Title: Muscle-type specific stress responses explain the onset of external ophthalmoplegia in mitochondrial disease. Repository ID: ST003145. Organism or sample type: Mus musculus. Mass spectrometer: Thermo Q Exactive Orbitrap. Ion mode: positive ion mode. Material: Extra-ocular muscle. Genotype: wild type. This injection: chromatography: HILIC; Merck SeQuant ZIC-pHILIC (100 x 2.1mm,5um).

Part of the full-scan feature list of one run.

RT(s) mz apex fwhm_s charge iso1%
583 163.110 5.9e6 6 - -
584 59.061 3.2e7 10 - -
585 162.105 1.6e7 15 - -
585 328.106 5.7e6 13 1 15
585 162.058 3.4e6 9 - -
588 162.112 2.0e9 14 1 7
588 163.110 7.6e6 10 - -
588 59.073 3.0e6 12 - -
589 58.065 8.5e6 17 - -
589 160.124 2.3e6 9 - -
590 146.118 2.5e7 7 - -
590 162.168 3.5e6 12 - -
591 160.133 6.3e8 13 1 9
591 161.130 2.4e6 15 - -
592 162.118 1.5e7 15 1 8
594 146.118 3.2e7 8 1 7
594 162.121 4.5e6 17 - -
594 162.056 2.4e6 6 - -
595 162.101 2.9e6 19 - -
596 145.097 2.2e6 12 - -
598 166.053 1.9e7 6 - -
599 167.048 1.1e7 5 - -
599 255.101 3.6e6 10 1 9
601 59.061 4.1e7 3 - -
601 357.213 5.0e6 17 1 19
602 166.053 2.8e7 6 1 5
602 380.166 1.8e7 13 1 17
603 262.128 5.9e7 10 1 11
603 59.061 4.3e7 13 - -
604 74.096 5.0e6 8 - -
605 247.058 5.9e6 12 1 6
605 220.191 3.0e6 19 1 12
606 172.170 3.0e6 21 - -
608 175.108 8.7e6 13 1 7
608 83.060 2.7e6 25 - -
609 167.048 7.0e7 13 1 5
611 282.118 8.4e6 13 1 13
611 574.094 6.0e6 13 1 18
611 385.129 3.6e6 13 - -
611 137.046 2.2e6 16 - -
612 248.113 1.0e7 11 1 10
612 264.108 3.8e6 13 1 12
612 90.091 3.6e6 16 - -
612 130.159 2.4e6 7 - -
615 59.061 3.2e7 5 - -
616 169.036 5.5e6 11 1 5
617 59.061 2.9e7 7 - -
619 59.061 2.7e7 6 - -
620 117.066 1.7e7 13 1 4
620 130.159 4.5e6 18 1 9
622 59.061 2.6e7 11 1 2
626 188.103 1.6e7 12 1 8
627 168.077 3.8e6 11 1 9
627 193.120 3.6e6 12 1 3
629 241.129 7.2e7 12 1 10
629 212.103 2.7e6 11 1 11
630 59.061 1.6e7 5 - -
631 189.087 1.0e7 9 1 9
632 59.061 1.6e7 15 - -
637 273.108 4.2e6 9 1 13
637 252.108 3.2e6 13 1 10
637 234.097 3.1e6 12 1 11
637 717.060 2.9e6 36 1 7
637 709.072 2.6e6 41 - -
638 309.129 6.3e7 11 1 12
638 120.065 3.6e7 5 1 6
638 314.146 1.3e7 11 1 15
638 291.118 6.7e6 9 1 12
638 713.066 5.8e6 36 1 9
638 711.069 5.1e6 36 - -
638 177.043 2.2e6 54 - -
640 74.096 6.8e6 37 - -
640 74.060 6.4e6 8 1 3
640 102.055 5.2e6 8 1 5
641 120.065 5.1e7 6 1 4
644 258.099 3.3e6 9 - -
644 258.092 2.2e6 8 - -
645 184.073 3.7e6 10 - -
646 348.070 1.5e7 9 1 10
646 259.108 2.5e6 9 - -
647 258.110 6.7e8 10 1 9
647 118.086 1.6e7 20 - -
648 132.066 3.9e6 7 - -
648 102.128 3.7e6 5 - -
648 83.060 2.7e6 46 - -
650 128.018 1.3e7 5 - -
650 132.071 1.1e7 6 - -
650 261.144 9.8e6 8 1 15
651 146.117 8.4e6 10 1 7
651 132.060 4.7e6 12 - -
651 389.179 3.7e6 8 - -
653 102.128 8.0e6 21 - -
653 108.011 4.6e6 8 - -
653 132.036 4.4e6 8 - -
653 643.106 2.2e6 8 - -
654 126.022 5.2e8 13 1 2
654 251.036 9.8e7 10 1 4
654 90.055 4.2e7 8 - -
654 376.051 2.9e7 9 1 7
654 143.048 2.1e7 13 - -
654 501.065 1.9e7 9 1 15
654 518.092 8.9e6 9 1 9
654 626.080 8.7e6 8 1 17
654 393.077 6.2e6 10 1 11
654 127.021 4.3e6 12 - -
655 167.048 1.0e7 13 - -
657 133.080 1.7e8 7 - -
657 126.026 4.6e6 7 1 15
657 465.098 3.8e6 8 - -
658 132.071 3.1e7 14 - -
658 507.120 1.7e7 10 1 13
658 215.069 7.9e6 10 - -
658 132.068 7.7e6 13 - -
658 126.017 3.5e6 12 - -
658 590.112 2.3e6 7 - -
659 132.082 4.4e7 25 - -
659 132.072 4.1e7 27 - -
659 132.083 2.2e7 16 - -
659 132.086 7.4e6 15 - -
659 132.092 6.3e6 22 - -
659 132.061 5.6e6 24 - -
659 632.135 5.1e6 9 1 18
659 72.055 2.8e6 12 - -
660 257.091 6.7e6 10 - -
660 638.189 3.5e6 9 - -
660 382.105 2.3e6 8 - -
661 90.055 6.1e7 13 1 4
661 308.091 1.6e7 24 - -
661 513.175 9.6e6 8 1 18
662 132.077 4.6e9 31 1 4
662 133.080 2.1e8 9 1 2
662 263.146 1.5e8 10 1 8
662 133.074 5.0e7 19 1 6
662 72.055 4.2e6 6 - -
662 644.244 3.8e6 7 - -
662 264.143 3.0e6 10 - -
664 519.230 8.6e6 7 1 17
664 388.160 2.6e6 12 - -
664 525.285 2.4e6 6 - -
665 132.081 3.2e7 27 - -
665 249.155 3.2e6 21 - -
666 87.079 2.8e6 29 - -
667 132.072 3.4e7 27 - -
667 230.096 4.5e6 16 - -
667 88.112 4.1e6 16 - -
667 278.146 2.3e6 13 - -
668 72.055 2.9e6 16 - -
669 147.076 1.4e8 13 1 6
669 114.066 6.8e6 21 - -
669 288.074 6.6e6 13 - -
669 152.093 4.0e6 14 - -
669 131.917 2.6e6 13 - -
670 130.050 7.8e7 13 1 5
670 135.066 2.9e6 13 - -
670 132.239 2.8e6 23 - -
670 110.027 2.3e6 12 - -
672 133.061 6.7e6 12 - -
672 132.117 6.5e6 14 - -
673 148.060 9.2e7 6 1 6
674 60.081 3.8e6 15 - -
674 273.075 2.6e6 8 - -
675 84.044 5.4e6 17 - -
675 153.077 2.5e6 9 - -
676 158.154 7.1e7 9 - -
676 114.066 6.4e6 31 - -
676 132.037 5.7e6 21 - -
676 102.055 2.9e6 12 - -
676 315.142 2.7e6 10 - -
677 146.092 1.1e7 6 - -
679 184.073 9.9e7 15 1 5
679 133.074 3.5e7 13 - -
679 176.055 1.2e7 10 1 6
680 158.045 2.8e6 10 - -
681 104.071 1.2e7 5 - -
682 158.154 7.7e7 9 - -
682 146.092 1.5e7 8 1 7
682 74.096 8.7e6 20 - -
683 216.063 1.3e7 12 1 6
683 59.061 4.4e6 22 - -
683 86.060 3.9e6 5 - -
683 162.076 2.9e6 12 - -
684 104.071 7.8e7 5 - -
684 227.114 5.4e7 12 1 10
686 74.096 8.1e6 3 - -
686 210.087 3.0e6 10 1 12
687 159.157 7.5e6 27 - -
687 106.050 6.4e6 5 - -
688 118.086 2.4e7 71 1 6
688 87.044 1.5e7 12 1 4
688 86.060 1.4e7 10 1 4
688 132.073 7.4e6 5 - -
688 105.074 5.2e6 10 1 11
688 170.092 2.3e6 43 - -
689 74.096 8.7e6 9 - -
689 560.079 7.9e6 12 1 16
690 134.045 3.4e7 12 1 5
690 310.113 2.2e7 14 1 11
690 292.102 9.8e6 13 1 12
691 76.039 3.7e6 5 - -
691 88.039 2.7e6 13 - -
